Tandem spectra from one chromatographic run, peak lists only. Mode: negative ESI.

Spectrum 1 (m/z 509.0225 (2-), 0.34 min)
```
m/z:59.012 | int:29
m/z:92.927 | int:4
m/z:116.971 | int:10
m/z:141.016 | int:100
m/z:180.926 | int:4
m/z:222.937 | int:12
m/z:223.019 | int:7
m/z:246.981 | int:5
m/z:262.930 | int:4
m/z:304.941 | int:4
```

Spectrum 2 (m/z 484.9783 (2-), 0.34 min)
```
m/z:59.012 | int:13
m/z:92.927 | int:11
m/z:116.971 | int:100
m/z:141.016 | int:39
m/z:198.892 | int:8
m/z:222.937 | int:8
```

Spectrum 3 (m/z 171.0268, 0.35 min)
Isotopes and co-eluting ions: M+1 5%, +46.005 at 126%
```
m/z:89.023 | int:100
```

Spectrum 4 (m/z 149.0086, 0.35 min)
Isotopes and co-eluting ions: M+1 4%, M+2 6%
```
m/z:59.012 | int:4
m/z:65.013 | int:3
m/z:65.997 | int:1
m/z:67.029 | int:1
m/z:71.013 | int:1
m/z:74.989 | int:6
m/z:80.049 | int:1
m/z:89.023 | int:24
m/z:93.000 | int:7
m/z:149.008 | int:100
```

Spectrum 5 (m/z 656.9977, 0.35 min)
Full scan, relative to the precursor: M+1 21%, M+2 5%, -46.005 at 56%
```
m/z:59.012 | int:12
m/z:92.927 | int:4
m/z:141.015 | int:38
m/z:246.898 | int:11
m/z:246.981 | int:100
m/z:328.901 | int:8
m/z:328.984 | int:58
```

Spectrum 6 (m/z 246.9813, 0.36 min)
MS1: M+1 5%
```
m/z:59.012 | int:100
m/z:141.016 | int:47
```

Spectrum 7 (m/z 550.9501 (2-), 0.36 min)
```
m/z:59.012 | int:29
m/z:116.971 | int:14
m/z:141.016 | int:100
m/z:222.936 | int:26
m/z:223.020 | int:7
m/z:304.940 | int:14
```

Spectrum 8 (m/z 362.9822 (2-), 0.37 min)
```
m/z:59.012 | int:7
m/z:92.927 | int:9
m/z:116.971 | int:100
m/z:141.016 | int:8
m/z:198.892 | int:12
```

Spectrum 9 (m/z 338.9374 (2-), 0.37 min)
```
m/z:92.927 | int:100
m/z:116.971 | int:24
m/z:198.892 | int:4
```

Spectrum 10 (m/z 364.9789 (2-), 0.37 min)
```
m/z:59.012 | int:11
m/z:94.924 | int:18
m/z:116.971 | int:9
m/z:118.968 | int:100
m/z:141.016 | int:10
m/z:200.889 | int:19
m/z:201.025 | int:8
```

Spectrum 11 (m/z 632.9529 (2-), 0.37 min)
```
m/z:59.012 | int:24
m/z:116.971 | int:11
m/z:141.016 | int:100
m/z:222.936 | int:37
m/z:223.020 | int:12
m/z:246.981 | int:5
m/z:304.940 | int:31
m/z:305.027 | int:5
m/z:386.941 | int:5
```

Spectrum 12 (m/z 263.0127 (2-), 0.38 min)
```
m/z:59.012 | int:100
m/z:99.005 | int:8
m/z:141.016 | int:42
```

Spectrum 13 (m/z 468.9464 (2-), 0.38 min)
```
m/z:59.012 | int:44
m/z:116.971 | int:10
m/z:141.016 | int:100
m/z:222.936 | int:19
m/z:304.940 | int:5
```

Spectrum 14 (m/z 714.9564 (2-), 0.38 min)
```
m/z:57.073 | int:5
m/z:59.012 | int:13
m/z:69.763 | int:5
m/z:76.288 | int:5
m/z:78.624 | int:5
m/z:92.154 | int:7
m/z:95.297 | int:6
m/z:116.971 | int:20
m/z:141.016 | int:100
m/z:146.758 | int:7
m/z:157.535 | int:6
m/z:222.936 | int:54
m/z:223.020 | int:9
m/z:246.982 | int:15
m/z:304.940 | int:58
m/z:305.023 | int:10
m/z:386.944 | int:19
m/z:424.435 | int:7
```

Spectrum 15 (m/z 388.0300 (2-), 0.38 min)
```
m/z:59.012 | int:83
m/z:60.016 | int:17
m/z:62.059 | int:5
m/z:67.711 | int:5
m/z:69.102 | int:6
m/z:101.471 | int:5
m/z:106.367 | int:6
m/z:111.320 | int:5
m/z:116.971 | int:11
m/z:120.444 | int:6
m/z:136.909 | int:6
m/z:141.016 | int:100
m/z:142.019 | int:68
m/z:153.680 | int:5
m/z:185.479 | int:6
m/z:199.219 | int:6
m/z:223.941 | int:7
m/z:286.836 | int:7
```

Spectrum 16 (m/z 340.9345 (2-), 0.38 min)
```
m/z:92.927 | int:7
m/z:94.924 | int:100
m/z:116.971 | int:11
m/z:118.968 | int:16
m/z:200.889 | int:8
```

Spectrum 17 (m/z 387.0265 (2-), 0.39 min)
```
m/z:59.012 | int:58
m/z:116.971 | int:12
m/z:141.016 | int:100
m/z:222.936 | int:14
```

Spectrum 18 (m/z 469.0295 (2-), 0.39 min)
```
m/z:59.012 | int:39
m/z:116.971 | int:9
m/z:141.016 | int:100
m/z:222.936 | int:16
m/z:223.020 | int:5
m/z:304.940 | int:5
```

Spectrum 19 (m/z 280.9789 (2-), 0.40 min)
```
m/z:59.012 | int:12
m/z:92.927 | int:20
m/z:116.971 | int:100
m/z:198.892 | int:4
```

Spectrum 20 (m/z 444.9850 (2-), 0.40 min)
```
m/z:59.012 | int:6
m/z:92.927 | int:9
m/z:116.971 | int:100
m/z:141.016 | int:11
m/z:198.892 | int:11
m/z:280.897 | int:6
```

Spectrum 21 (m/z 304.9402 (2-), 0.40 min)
```
m/z:59.012 | int:100
m/z:116.971 | int:8
m/z:141.016 | int:70
```

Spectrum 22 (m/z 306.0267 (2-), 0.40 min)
```
m/z:51.868 | int:4
m/z:53.356 | int:5
m/z:59.012 | int:100
m/z:60.016 | int:37
m/z:95.577 | int:5
m/z:135.152 | int:6
m/z:141.016 | int:50
m/z:142.019 | int:49
m/z:184.644 | int:8
m/z:240.621 | int:7
m/z:301.772 | int:6
```

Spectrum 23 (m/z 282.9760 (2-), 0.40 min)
```
m/z:50.134 | int:6
m/z:58.833 | int:6
m/z:59.012 | int:90
m/z:78.958 | int:10
m/z:86.202 | int:7
m/z:88.993 | int:8
m/z:92.927 | int:11
m/z:94.924 | int:36
m/z:118.968 | int:100
m/z:150.613 | int:9
m/z:198.783 | int:10
m/z:201.024 | int:48
m/z:223.028 | int:81
```

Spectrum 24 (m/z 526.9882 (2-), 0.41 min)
```
m/z:92.927 | int:8
m/z:116.971 | int:100
m/z:133.585 | int:6
m/z:139.836 | int:5
m/z:141.016 | int:14
m/z:198.892 | int:21
m/z:280.895 | int:9
m/z:314.652 | int:6
```

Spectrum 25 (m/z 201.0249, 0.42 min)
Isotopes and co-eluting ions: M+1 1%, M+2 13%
```
m/z:59.012 | int:100
m/z:94.924 | int:4
m/z:118.969 | int:11
m/z:157.035 | int:5
m/z:159.014 | int:5
m/z:201.024 | int:10
```

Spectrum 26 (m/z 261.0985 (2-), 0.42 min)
```
m/z:52.281 | int:5
m/z:55.198 | int:4
m/z:57.291 | int:5
m/z:57.824 | int:4
m/z:59.981 | int:6
m/z:64.632 | int:5
m/z:74.989 | int:8
m/z:91.587 | int:5
m/z:96.921 | int:7
m/z:97.966 | int:5
m/z:107.263 | int:6
m/z:112.990 | int:5
m/z:121.027 | int:5
m/z:150.988 | int:100
m/z:191.073 | int:6
m/z:243.088 | int:20
m/z:245.068 | int:6
m/z:261.099 | int:72
```

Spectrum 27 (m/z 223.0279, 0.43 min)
```
m/z:59.012 | int:90
m/z:74.989 | int:4
m/z:93.000 | int:4
m/z:141.016 | int:26
m/z:149.009 | int:4
m/z:223.028 | int:100
```

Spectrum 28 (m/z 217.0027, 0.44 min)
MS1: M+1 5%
```
m/z:59.012 | int:100
m/z:94.924 | int:4
m/z:174.992 | int:38
m/z:217.003 | int:15
```

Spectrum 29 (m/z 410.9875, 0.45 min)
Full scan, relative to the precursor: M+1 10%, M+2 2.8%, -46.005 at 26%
```
m/z:59.012 | int:36
m/z:76.969 | int:7
m/z:141.016 | int:82
m/z:246.981 | int:100
```

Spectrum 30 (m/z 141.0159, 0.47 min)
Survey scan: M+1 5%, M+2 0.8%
```
m/z:59.012 | int:100
```

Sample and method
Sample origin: Homo sapiens
Acquired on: Thermo Scientific Q Exactive Orbitrap
Treatment: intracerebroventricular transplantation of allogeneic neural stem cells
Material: cerebrospinal fluid
Clinical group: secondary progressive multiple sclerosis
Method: lipidomics negative mode
Time: 12 months after transplantation
Sample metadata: time group: FU12
Data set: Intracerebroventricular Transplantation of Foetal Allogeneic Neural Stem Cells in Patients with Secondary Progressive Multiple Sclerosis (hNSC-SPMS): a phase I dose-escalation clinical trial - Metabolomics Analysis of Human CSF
